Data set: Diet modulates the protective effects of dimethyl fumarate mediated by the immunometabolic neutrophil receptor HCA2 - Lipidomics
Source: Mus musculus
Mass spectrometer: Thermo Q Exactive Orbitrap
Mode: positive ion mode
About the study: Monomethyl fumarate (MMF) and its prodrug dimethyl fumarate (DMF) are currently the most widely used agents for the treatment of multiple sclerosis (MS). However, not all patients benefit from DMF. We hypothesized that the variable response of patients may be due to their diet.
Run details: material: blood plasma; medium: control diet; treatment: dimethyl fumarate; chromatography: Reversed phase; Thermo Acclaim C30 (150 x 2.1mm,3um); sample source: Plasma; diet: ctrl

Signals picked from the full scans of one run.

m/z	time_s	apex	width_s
691.7020	1274	2.2e6	11
271.2415	1274	1.5e6	25
314.2915	1274	1.0e6	25
1351.2051	1277	8.9e6	11
838.7872	1277	6.3e6	14
895.7710	1277	3.8e6	14
921.7921	1277	2.3e6	11
617.5499	1277	1.6e6	38
381.3510	1277	1.5e6	11
869.7588	1277	1.4e6	11
369.5375	1277	6.6e5	22
537.5240	1280	5.8e6	25
861.8115	1280	5.7e6	11
678.6202	1280	3.1e6	14
865.7622	1280	2.9e6	11
1006.8787	1280	2.3e6	31
711.5489	1280	2.1e6	11
969.8668	1280	1.8e6	22
942.8490	1283	9.8e6	14
589.5552	1283	9.0e6	11
961.8198	1283	5.4e6	14
1403.2326	1283	4.9e6	8
1582.3699	1283	4.6e6	17
657.5804	1283	1.4e6	22
587.5394	1283	1.4e6	36
897.7757	1286	6.1e6	17
305.2470	1286	4.9e6	20
1345.1621	1286	4.7e6	14
830.8013	1286	4.1e6	17
1344.1577	1286	3.3e6	14
912.8375	1286	3.0e6	14
1272.1613	1288	8.8e6	14
1943.7239	1288	7.7e6	14
1988.7822	1288	2.9e6	8
261.2571	1288	2.0e6	25
2592.3169	1288	1.6e6	11
1275.1708	1288	1.2e6	14
1067.9455	1288	1.0e6	20
723.6043	1291	8.5e6	17
313.2885	1291	6.2e6	30
